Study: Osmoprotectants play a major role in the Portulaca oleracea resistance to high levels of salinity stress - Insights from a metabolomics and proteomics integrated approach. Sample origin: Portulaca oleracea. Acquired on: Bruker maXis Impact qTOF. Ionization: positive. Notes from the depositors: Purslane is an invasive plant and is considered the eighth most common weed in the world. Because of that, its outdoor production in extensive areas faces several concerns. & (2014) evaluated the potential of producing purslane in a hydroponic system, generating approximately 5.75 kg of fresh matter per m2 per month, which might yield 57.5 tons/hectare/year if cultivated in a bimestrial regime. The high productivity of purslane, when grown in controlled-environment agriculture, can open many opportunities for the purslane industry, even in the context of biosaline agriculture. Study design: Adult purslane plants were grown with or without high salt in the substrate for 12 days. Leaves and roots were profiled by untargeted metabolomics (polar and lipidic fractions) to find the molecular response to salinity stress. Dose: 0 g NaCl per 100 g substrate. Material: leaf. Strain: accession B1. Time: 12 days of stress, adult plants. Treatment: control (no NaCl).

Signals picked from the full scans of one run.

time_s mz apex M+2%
382 601.477 6.2e3 -
382 585.502 3.4e3 -
383 580.547 4.3e3 -
387 804.585 4.1e3 -
388 789.617 9.5e3 -
390 790.622 6.6e3 -
390 749.625 6.6e3 -
390 788.611 4.6e3 -
390 805.592 2.0e4 26
390 784.663 9.9e3 24
392 748.617 2.6e3 -
397 643.530 3.5e3 -
399 659.504 4.2e3 -
399 638.574 3.2e3 -
400 523.486 3.3e3 -
401 539.461 4.2e3 -
401 483.494 2.8e3 -
403 427.395 7.8e3 -
403 893.543 2.4e3 -
404 892.538 2.0e3 -
405 428.398 3.1e3 -
405 894.545 2.4e3 -
405 310.914 2.1e3 -
411 284.958 2.1e3 -
425 1057.735 2.1e3 -
436 586.361 3.4e3 -
436 430.245 2.0e3 -
445 489.808 2.0e3 -
445 471.796 2.1e3 -
446 868.682 1.9e3 -
452 419.388 3.6e3 -
454 414.433 2.3e3 -
454 337.385 2.8e3 -
459 661.519 2.7e3 -
460 645.546 2.0e3 -
482 288.923 3.6e3 -
493 789.598 2.5e3 -
499 870.698 2.6e3 25
503 820.577 2.4e3 -
509 819.573 3.7e3 -
510 798.643 3.2e3 -
522 669.540 2.0e3 -
530 765.624 1.9e3 -
542 568.584 2.2e3 -
544 551.558 3.6e3 -
545 607.525 8.4e3 -
545 586.595 5.2e3 13
545 591.551 4.9e3 -
549 747.611 6.1e3 -
549 788.607 4.5e3 -
550 748.615 4.7e3 -
555 805.587 3.1e3 -
556 782.649 1.1e4 -
556 787.604 7.4e3 -
557 803.579 9.2e3 -
559 784.656 2.4e3 -
561 873.719 1.9e3 -
563 872.716 2.4e3 -
571 442.465 8.0e3 -
572 425.438 3.7e3 -
572 365.417 5.7e3 -
572 463.394 2.3e3 -
573 447.420 6.7e3 -
574 501.467 4.3e3 -
576 517.441 3.4e3 26
579 886.561 3.0e3 -
583 885.557 5.1e3 -
589 714.571 5.1e3 -
590 697.594 4.7e3 -
602 715.572 2.3e3 -
604 698.597 2.8e3 -
604 489.809 2.0e3 -
605 693.642 3.0e3 -
607 397.385 4.3e3 -
610 713.568 9.3e3 -
613 692.638 5.1e3 -
614 398.389 1.9e3 -
632 803.579 2.0e3 -
638 805.594 1.9e3 -
639 489.809 2.4e3 -
655 832.709 2.3e3 -
657 837.664 4.3e3 -
657 853.638 3.5e3 46
675 409.385 1.8e3 -
685 727.584 2.1e3 -
692 471.799 3.0e3 -
692 489.810 2.5e3 -
696 545.473 5.5e3 -
696 529.499 5.1e3 13
698 471.798 2.7e3 -
698 489.809 2.4e3 -
708 470.497 2.3e3 -
723 874.589 7.4e3 -
724 909.535 2.0e3 42
726 871.580 1.6e5 19
726 870.571 1.9e3 -
726 893.562 3.0e3 -
732 787.586 2.9e3 -
751 895.685 3.5e3 -
752 911.660 7.4e3 35
752 890.730 1.1e4 24
753 896.688 2.7e3 -
754 864.639 3.4e3 26
754 537.446 2.1e3 -
757 536.442 4.1e3 -
757 471.799 2.4e3 -
757 489.809 2.3e3 -
780 790.604 1.0e4 -
780 749.629 2.4e3 -
781 791.604 4.5e3 -
782 768.672 1.0e4 24
782 788.594 4.7e3 -
782 750.636 4.4e3 -
782 773.625 5.8e3 22
783 789.601 1.6e4 -
783 772.619 3.0e3 -
788 306.145 2.1e3 -
790 701.570 2.1e3 -
797 980.815 2.2e3 -
805 993.855 2.2e3 -
814 992.852 2.6e3 -
816 720.527 1.9e3 -
816 558.535 2.6e3 -
818 892.746 2.1e4 27
818 897.702 6.5e3 24
819 913.675 1.2e4 31
819 573.505 4.8e3 -
820 557.531 5.1e3 -
820 719.522 2.4e3 -
821 698.592 3.2e3 -
821 296.334 1.9e3 -
822 699.601 2.2e3 -
826 329.174 1.9e3 -
839 498.528 2.3e3 -
840 812.661 3.3e3 -
842 813.664 2.2e3 -
867 1008.846 2.8e3 -
868 892.681 1.9e3 -
869 537.446 1.1e4 -
871 889.675 1.4e4 30
871 874.705 4.5e3 -
871 444.379 2.4e3 -
872 868.746 2.2e4 29
872 873.701 6.9e3 -
873 536.443 2.5e4 -
875 538.450 3.1e3 -
876 915.692 1.3e4 37
876 899.718 7.4e3 -
876 894.762 2.6e4 24
880 398.390 3.9e3 -
881 699.611 6.9e3 -
881 695.659 5.3e3 -
881 901.725 2.1e3 -
883 694.656 8.9e3 -
885 397.386 9.5e3 -
886 715.585 1.1e4 -
886 700.615 3.8e3 -
892 717.589 2.9e3 -
893 906.856 2.2e3 -
919 601.537 2.8e3 -
921 302.308 3.3e3 -
921 873.771 2.6e3 -
921 585.563 2.6e3 -
922 870.762 3.1e4 -
923 891.691 1.4e4 34
923 871.765 1.8e4 -
923 875.717 9.4e3 23
930 901.733 6.7e3 -
930 899.788 2.0e3 -
931 917.707 1.2e4 31
931 896.778 2.5e4 24
931 796.797 3.8e3 -
934 817.726 2.2e3 -
935 794.729 1.9e3 -
935 797.801 2.5e3 -
937 1036.879 2.5e3 -
938 658.619 2.2e3 -
939 820.746 2.2e3 -
942 1037.882 2.1e3 -
943 919.712 2.6e3 -
945 369.355 2.0e3 -
946 967.839 2.1e3 -
946 901.733 4.5e3 -
947 896.778 1.8e4 24
948 917.707 8.2e3 -
948 902.737 2.8e3 -
949 966.836 2.7e3 -
950 922.794 2.3e3 -
954 548.407 4.1e3 -
956 305.140 7.8e3 -
958 410.390 2.1e3 -
961 803.581 2.7e3 -
961 774.621 2.0e3 -
962 787.586 6.1e4 25
962 749.629 5.5e3 -
963 782.651 3.9e3 -
963 766.657 2.1e5 17
963 771.612 3.8e4 18
963 750.634 4.7e3 -
963 808.746 1.9e3 -
965 846.762 1.6e4 24
965 409.386 4.3e3 -
965 851.718 4.1e3 -
965 858.814 2.2e3 -
966 881.730 3.8e3 -
967 852.721 2.3e3 -
967 880.727 5.6e3 -
967 867.692 5.4e3 -
968 896.715 1.9e3 -
968 872.778 3.6e4 -
970 873.782 2.3e4 -
970 878.737 6.0e3 -
972 893.708 1.7e4 -
972 877.734 9.1e3 -
972 874.785 8.0e3 -
973 879.741 3.0e3 -
976 834.762 2.3e3 -
982 323.152 4.6e3 -
985 796.746 2.2e3 -
987 1020.884 4.6e3 -
987 921.728 3.2e3 -
988 898.794 2.3e4 22
989 903.750 5.4e3 34
990 919.723 1.0e4 -
991 703.586 1.9e3 -
993 822.762 2.6e3 -
994 1021.887 3.0e3 -
995 924.809 1.9e3 -
995 457.262 2.5e3 -
999 383.371 2.9e3 -
1002 984.905 2.3e3 -
1004 994.868 3.4e3 -
1005 853.733 3.3e3 -
1007 869.707 5.6e3 -
1008 848.778 1.1e4 23
1008 926.817 2.0e3 -
1011 945.739 3.0e3 -
1011 929.766 1.9e3 -
1013 924.810 6.1e3 -
1013 880.753 3.4e3 -
1013 895.723 8.0e3 -
1014 897.728 2.4e3 -
1014 874.794 1.9e4 23
1014 946.743 2.0e3 -
1015 896.727 5.6e3 -
1015 810.761 2.1e3 -
1016 879.749 5.0e3 -
1016 686.651 2.1e3 -
1018 763.723 1.9e3 -
1019 762.719 2.9e3 -
1024 836.778 2.4e3 -
1031 874.794 1.7e4 20
1031 897.728 1.9e3 -
1033 921.739 8.9e3 -
1033 905.766 5.4e3 -
1035 923.744 3.3e3 -
1036 900.810 2.2e4 24
1036 906.769 4.2e3 -
1036 700.702 2.3e3 -
1039 398.390 5.2e3 -
1040 701.627 5.9e3 -
1040 697.675 3.6e3 -
1042 696.672 6.6e3 -
1042 397.387 1.3e4 -
1042 717.602 8.1e3 -
1042 702.631 3.2e3 -
1045 448.355 1.9e3 -
1053 948.759 2.3e3 -
1053 928.834 2.0e3 -
1054 825.781 2.9e3 -
1055 931.781 1.9e3 -
1055 926.826 7.7e3 -
1055 824.778 3.7e3 -
1056 947.755 3.1e3 -
1057 855.749 3.0e3 29
1058 871.723 4.8e3 -
1059 850.794 1.1e4 25
1061 1023.903 2.4e3 -
1063 1022.900 3.2e3 -
1065 881.766 3.6e3 -
1065 711.554 2.1e3 -
1066 876.810 1.3e4 23
1066 489.810 2.1e3 -
1067 897.740 5.5e3 44
1068 882.769 2.4e3 -
1069 690.625 2.0e3 -
1079 923.756 5.7e3 -
1079 825.833 2.7e3 -
1080 903.829 7.7e3 -
1080 907.782 3.3e3 -
1080 845.759 1.9e3 -
1080 824.830 3.5e3 -
1082 924.759 3.7e3 -
1082 952.843 2.4e3 -
1082 902.826 1.3e4 -
1082 908.785 2.1e3 -
1089 790.752 2.9e3 -
1090 966.829 1.9e3 -
1092 965.825 4.0e3 -
1092 409.387 3.2e3 -
1094 371.319 4.6e3 -
1094 489.811 3.1e3 -
1094 471.800 3.3e3 -
1094 704.641 3.1e3 -
1096 725.571 3.9e3 -
1097 964.822 4.9e3 -
1097 985.752 2.8e3 -
1098 709.596 2.4e3 -
1099 928.842 3.1e3 -
1101 929.846 2.2e3 -
1102 949.772 2.9e3 37
1111 306.856 2.3e3 -
1129 471.800 2.6e3 -
